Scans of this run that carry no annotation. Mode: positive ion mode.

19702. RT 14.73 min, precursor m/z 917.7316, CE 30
DOMINANT (30-100%) | 184.0731
INTERMEDIATE (5-30%) | 300.0146,301.0138,302.0098,504.3450,518.3610,800.6172
MINOR (0-5%) | 172.1441,184.0522

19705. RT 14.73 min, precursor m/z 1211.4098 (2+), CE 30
DOMINANT (30-100%) | 184.0732
INTERMEDIATE (5-30%) | 504.3479,518.3608,617.5499,639.5325,640.5327,763.5259,764.5350,800.6215,801.6302,822.5963,823.5924

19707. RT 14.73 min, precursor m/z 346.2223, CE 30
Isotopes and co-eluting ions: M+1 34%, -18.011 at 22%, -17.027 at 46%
DOMINANT (30-100%) | 68.4387,74.8764,229.2072,265.4579

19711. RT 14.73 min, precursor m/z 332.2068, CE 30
DOMINANT (30-100%) | 106.1544,169.0857,289.0711

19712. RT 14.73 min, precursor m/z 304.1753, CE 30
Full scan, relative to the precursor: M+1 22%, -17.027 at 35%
DOMINANT (30-100%) | 64.9087,72.2607,137.5527,171.6469

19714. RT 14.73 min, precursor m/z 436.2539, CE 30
DOMINANT (30-100%) | 149.0233
INTERMEDIATE (5-30%) | 129.1157,159.9376,192.2335

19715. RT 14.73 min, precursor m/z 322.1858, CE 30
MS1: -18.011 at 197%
DOMINANT (30-100%) | 61.8038,125.5652,130.2843,273.1916

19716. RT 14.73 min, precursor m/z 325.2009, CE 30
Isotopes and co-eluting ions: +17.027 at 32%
DOMINANT (30-100%) | 53.5318,83.0331

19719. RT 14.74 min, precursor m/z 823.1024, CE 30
DOMINANT (30-100%) | 146.9816,639.5318
INTERMEDIATE (5-30%) | 86.0963,617.5497,618.5529,640.5348,763.5242,764.5275

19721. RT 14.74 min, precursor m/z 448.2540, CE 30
DOMINANT (30-100%) | 55.3270,70.2217,87.7621,95.1589,99.7873,179.1438

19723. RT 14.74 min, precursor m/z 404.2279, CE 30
DOMINANT (30-100%) | 231.6376,252.8907,278.1549

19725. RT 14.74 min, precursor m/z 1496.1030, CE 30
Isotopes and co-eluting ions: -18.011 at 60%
DOMINANT (30-100%) | 311.2950,361.2752,603.5323,604.5458,1116.5492

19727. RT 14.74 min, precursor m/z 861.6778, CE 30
DOMINANT (30-100%) | 184.0726,185.0765
INTERMEDIATE (5-30%) | 186.0778,367.6641

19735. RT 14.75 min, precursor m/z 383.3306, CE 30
DOMINANT (30-100%) | 383.3304
INTERMEDIATE (5-30%) | 130.8991,148.1624,277.7314

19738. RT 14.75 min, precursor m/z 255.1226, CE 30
DOMINANT (30-100%) | 62.8654,96.9993,118.1455,124.3449,134.4123,183.0578,207.6641

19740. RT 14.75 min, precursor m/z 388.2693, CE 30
DOMINANT (30-100%) | 58.8481,88.1118,152.6436,160.0716,188.3519,378.8352

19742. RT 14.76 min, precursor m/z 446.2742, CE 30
DOMINANT (30-100%) | 53.5576,66.8922,238.5466

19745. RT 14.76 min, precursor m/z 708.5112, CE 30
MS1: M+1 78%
DOMINANT (30-100%) | 495.2682,551.3264,607.3921
INTERMEDIATE (5-30%) | 100.9474,122.8443,175.8984,287.9445,537.1357,663.4481,700.4482

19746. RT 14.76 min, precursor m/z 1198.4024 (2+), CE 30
DOMINANT (30-100%) | 184.0730
INTERMEDIATE (5-30%) | 256.9744,426.1415,639.5323,763.5228,822.5972

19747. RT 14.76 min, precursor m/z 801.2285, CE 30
DOMINANT (30-100%) | 184.0732
MINOR (0-5%) | 185.0764

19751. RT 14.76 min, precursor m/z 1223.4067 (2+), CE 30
DOMINANT (30-100%) | 639.5333,640.5350,763.5204,822.6000,823.6001
INTERMEDIATE (5-30%) | 449.1153,617.5472,618.5577,764.5308,824.6064,1327.6031

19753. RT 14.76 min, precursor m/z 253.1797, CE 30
DOMINANT (30-100%) | 58.5769,122.8120,175.1533

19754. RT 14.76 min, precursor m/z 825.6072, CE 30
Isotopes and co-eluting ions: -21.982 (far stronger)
DOMINANT (30-100%) | 146.9816,184.0730
INTERMEDIATE (5-30%) | 87.0997,115.1200,148.9872,235.9302,576.6746,619.5508,641.5394,642.5451,766.5316,825.6113
MINOR (0-5%) | 96.0612

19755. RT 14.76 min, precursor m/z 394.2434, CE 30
DOMINANT (30-100%) | 52.6809,72.6438,74.5654,78.0671,92.3748,310.3744,345.9504

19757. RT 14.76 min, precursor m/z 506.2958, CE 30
DOMINANT (30-100%) | 129.7252,311.8357,423.4623,497.2606

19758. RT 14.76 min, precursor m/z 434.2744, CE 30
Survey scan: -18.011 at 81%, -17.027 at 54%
DOMINANT (30-100%) | 88.1122,267.9725,283.9574,407.1773

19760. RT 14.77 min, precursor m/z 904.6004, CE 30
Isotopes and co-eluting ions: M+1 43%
DOMINANT (30-100%) | 146.9817,184.0733,639.5306,763.5250,822.5955
INTERMEDIATE (5-30%) | 103.1269,382.0444,456.7988,617.5471

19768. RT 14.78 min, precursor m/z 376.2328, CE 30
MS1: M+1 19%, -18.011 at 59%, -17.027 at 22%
DOMINANT (30-100%) | 96.5832,99.0448,114.3476,177.4890

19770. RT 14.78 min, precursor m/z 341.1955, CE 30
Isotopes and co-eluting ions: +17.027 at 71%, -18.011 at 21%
DOMINANT (30-100%) | 109.0044,113.9096,191.1343,200.2066

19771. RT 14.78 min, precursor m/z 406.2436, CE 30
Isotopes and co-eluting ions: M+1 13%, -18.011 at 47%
DOMINANT (30-100%) | 54.7736,61.3478,79.8431,102.1273,136.3467,149.7583,184.2486,243.1035

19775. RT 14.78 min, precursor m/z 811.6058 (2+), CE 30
DOMINANT (30-100%) | 184.0732
INTERMEDIATE (5-30%) | 185.0773
MINOR (0-5%) | 764.5324,823.6092

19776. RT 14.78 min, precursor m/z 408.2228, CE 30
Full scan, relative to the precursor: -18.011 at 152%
DOMINANT (30-100%) | 57.2585,122.7396,181.6333,223.5202,233.8719,296.4580,362.8425,399.5477

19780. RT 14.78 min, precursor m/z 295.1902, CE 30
DOMINANT (30-100%) | 68.3248,70.3576,76.0008,91.5684

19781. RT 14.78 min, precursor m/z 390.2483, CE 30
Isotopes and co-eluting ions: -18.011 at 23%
DOMINANT (30-100%) | 149.0231
INTERMEDIATE (5-30%) | 63.4146,206.6916,278.1524,312.4070

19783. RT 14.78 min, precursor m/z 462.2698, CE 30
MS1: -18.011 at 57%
DOMINANT (30-100%) | 88.1115,172.1857,371.9242,377.8044,410.1268

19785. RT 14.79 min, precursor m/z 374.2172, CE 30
DOMINANT (30-100%) | 51.9454,55.5493,82.1959,88.1121

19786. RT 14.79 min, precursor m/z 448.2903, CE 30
DOMINANT (30-100%) | 77.1178,88.1122,97.7153

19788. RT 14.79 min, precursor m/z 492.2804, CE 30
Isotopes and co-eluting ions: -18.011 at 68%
DOMINANT (30-100%) | 102.1274,110.9295,220.8534

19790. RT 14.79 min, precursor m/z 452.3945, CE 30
DOMINANT (30-100%) | 58.7646,60.7846,89.0596,110.9057,170.5544

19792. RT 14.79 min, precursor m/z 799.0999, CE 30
DOMINANT (30-100%) | 184.0732
INTERMEDIATE (5-30%) | 86.0964,146.9818

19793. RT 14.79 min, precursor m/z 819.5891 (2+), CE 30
DOMINANT (30-100%) | 363.1801,504.3453,505.3537,518.3629,686.6801
INTERMEDIATE (5-30%) | 174.6478,910.4606

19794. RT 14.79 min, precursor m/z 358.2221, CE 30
DOMINANT (30-100%) | 199.4398,257.2099

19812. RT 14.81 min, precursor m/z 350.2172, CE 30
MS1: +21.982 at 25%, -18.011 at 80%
DOMINANT (30-100%) | 53.4408,53.8672,55.7900,64.8173,97.0647,130.3441

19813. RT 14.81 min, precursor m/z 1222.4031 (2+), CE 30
DOMINANT (30-100%) | 639.5330,763.5279,822.5975,823.6006
INTERMEDIATE (5-30%) | 181.5797,331.9979,467.2509,610.2935,617.5494,639.1453,640.5369,764.5287,1236.4594,1622.1722

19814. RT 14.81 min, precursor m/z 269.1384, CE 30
DOMINANT (30-100%) | 137.1326,165.0907,196.0483,225.1677

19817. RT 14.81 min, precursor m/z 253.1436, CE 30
DOMINANT (30-100%) | 50.9672,59.9282,59.9672,60.8913,62.0029,73.0112,91.9221,95.9374,97.0422,100.9178,124.8967,137.0966,149.1329,193.1212,222.9824,228.0352,232.1619,234.9015

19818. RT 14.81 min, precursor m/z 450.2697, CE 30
DOMINANT (30-100%) | 59.0604,88.1120,116.1038,126.1462,350.9649

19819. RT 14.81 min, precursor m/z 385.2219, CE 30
DOMINANT (30-100%) | 88.1120,97.0645,109.0647

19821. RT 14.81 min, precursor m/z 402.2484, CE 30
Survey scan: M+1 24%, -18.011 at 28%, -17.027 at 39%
DOMINANT (30-100%) | 54.7061,57.8862,62.5976,88.1118,104.6887,140.5818,190.6082

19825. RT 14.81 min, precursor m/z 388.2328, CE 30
DOMINANT (30-100%) | 88.1119,156.0295,250.2312,287.2538

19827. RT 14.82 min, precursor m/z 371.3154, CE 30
DOMINANT (30-100%) | 65.8810,88.1120,111.0440,129.0546

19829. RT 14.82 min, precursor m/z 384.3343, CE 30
DOMINANT (30-100%) | 66.5056,74.1875,88.1121,384.3329

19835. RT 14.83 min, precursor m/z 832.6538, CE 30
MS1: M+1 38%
DOMINANT (30-100%) | 184.0731
INTERMEDIATE (5-30%) | 101.4018,774.5971

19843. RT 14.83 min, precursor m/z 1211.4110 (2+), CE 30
DOMINANT (30-100%) | 184.0731,822.6013
INTERMEDIATE (5-30%) | 177.6358,185.0774,504.3475,639.5308,823.5979

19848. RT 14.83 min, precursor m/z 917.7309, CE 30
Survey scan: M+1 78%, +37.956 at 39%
DOMINANT (30-100%) | 184.0732
INTERMEDIATE (5-30%) | 155.1179,172.1448,300.0149,301.0121,504.3471,518.3654,800.6121
MINOR (0-5%) | 344.8890,405.0183,505.3443,903.2993

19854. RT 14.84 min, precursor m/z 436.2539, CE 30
DOMINANT (30-100%) | 149.0231
INTERMEDIATE (5-30%) | 56.0696,57.9740,71.0854,91.9591,133.1185,167.0338,287.0708

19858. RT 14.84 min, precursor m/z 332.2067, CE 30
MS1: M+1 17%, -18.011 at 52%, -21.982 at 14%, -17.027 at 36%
DOMINANT (30-100%) | 59.0604,61.9668,88.1120,134.9483

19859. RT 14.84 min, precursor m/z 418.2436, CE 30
DOMINANT (30-100%) | 88.1120,97.0650,109.0654,248.0628

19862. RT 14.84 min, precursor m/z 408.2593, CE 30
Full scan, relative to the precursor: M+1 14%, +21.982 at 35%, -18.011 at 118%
DOMINANT (30-100%) | 56.7381,66.4272,66.7805,70.4740,77.5831,78.0423,139.8047,141.8998,157.7865,163.7257,314.7827

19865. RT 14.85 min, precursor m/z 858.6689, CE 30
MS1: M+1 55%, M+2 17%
DOMINANT (30-100%) | 184.0732
INTERMEDIATE (5-30%) | 800.6152

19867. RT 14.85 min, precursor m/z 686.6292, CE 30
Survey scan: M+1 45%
DOMINANT (30-100%) | 79.3227

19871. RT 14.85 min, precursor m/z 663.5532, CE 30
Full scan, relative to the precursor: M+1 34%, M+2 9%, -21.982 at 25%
DOMINANT (30-100%) | 495.2654,551.3282,663.5556
INTERMEDIATE (5-30%) | 439.2032,496.2692,552.3295,607.3932
MINOR (0-5%) | 608.3926

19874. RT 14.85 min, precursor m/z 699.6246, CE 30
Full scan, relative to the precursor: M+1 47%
DOMINANT (30-100%) | 282.5018,287.4982,394.1727,417.0637

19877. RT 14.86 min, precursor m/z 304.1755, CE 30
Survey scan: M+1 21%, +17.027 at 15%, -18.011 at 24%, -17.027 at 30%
DOMINANT (30-100%) | 54.4580,63.4496,74.0311,151.6462,224.0755

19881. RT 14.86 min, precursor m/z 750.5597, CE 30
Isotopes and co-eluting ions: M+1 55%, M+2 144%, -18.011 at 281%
DOMINANT (30-100%) | 88.1119
INTERMEDIATE (5-30%) | 120.9663,164.0087,184.0724,587.5397,609.5198,707.4888
MINOR (0-5%) | 176.9388,414.5110,470.8274,543.0992

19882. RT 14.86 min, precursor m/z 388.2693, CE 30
DOMINANT (30-100%) | 88.1117
INTERMEDIATE (5-30%) | 52.8215,60.0870,61.3641,73.2094,79.1787,100.7307,276.4246

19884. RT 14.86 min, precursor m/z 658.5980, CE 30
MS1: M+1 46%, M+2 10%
DOMINANT (30-100%) | 83.0856,98.1044,120.6446,166.2420

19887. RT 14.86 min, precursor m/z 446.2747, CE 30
DOMINANT (30-100%) | 67.3564,70.6429,88.1119,110.3613,121.6999,243.8336,326.8051,428.6024

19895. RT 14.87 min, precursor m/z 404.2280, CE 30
DOMINANT (30-100%) | 59.6043,65.5741,84.5492,88.1121,129.4364,342.0549

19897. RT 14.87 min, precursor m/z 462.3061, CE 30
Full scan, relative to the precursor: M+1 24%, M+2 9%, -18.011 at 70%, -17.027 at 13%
DOMINANT (30-100%) | 59.0603,82.9877,88.1121,102.1278,112.8434,162.9097,232.2775

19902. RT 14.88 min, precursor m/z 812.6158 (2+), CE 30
DOMINANT (30-100%) | 184.0731
INTERMEDIATE (5-30%) | 222.0136,812.6055

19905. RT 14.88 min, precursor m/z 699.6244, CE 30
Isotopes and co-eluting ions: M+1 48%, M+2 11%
DOMINANT (30-100%) | 83.0488,113.0601,133.0861,173.0811,339.2903

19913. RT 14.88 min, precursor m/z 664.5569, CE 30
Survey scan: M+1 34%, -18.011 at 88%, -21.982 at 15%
DOMINANT (30-100%) | 495.2676,496.2682,552.3316,664.5602
INTERMEDIATE (5-30%) | 383.1373,384.1473,439.2025,440.2057,497.2757,551.3303,553.3309,608.3992
MINOR (0-5%) | 345.4052

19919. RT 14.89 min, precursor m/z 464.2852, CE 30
DOMINANT (30-100%) | 74.0963,88.1121,102.1280,175.1533

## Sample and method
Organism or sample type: Caenorhabditis elegans
Instrument: Thermo Orbitrap ID-X Tribrid
Study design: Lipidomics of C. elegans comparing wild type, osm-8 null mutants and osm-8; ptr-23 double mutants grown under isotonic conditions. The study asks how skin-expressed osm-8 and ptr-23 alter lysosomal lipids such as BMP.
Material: whole worms (day 1 adults)
Medium: NGM plates with OP50, 51 mM NaCl
Genotype: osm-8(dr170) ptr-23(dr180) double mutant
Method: positive mode lipidomics, C18
Time: day 1 adult
Data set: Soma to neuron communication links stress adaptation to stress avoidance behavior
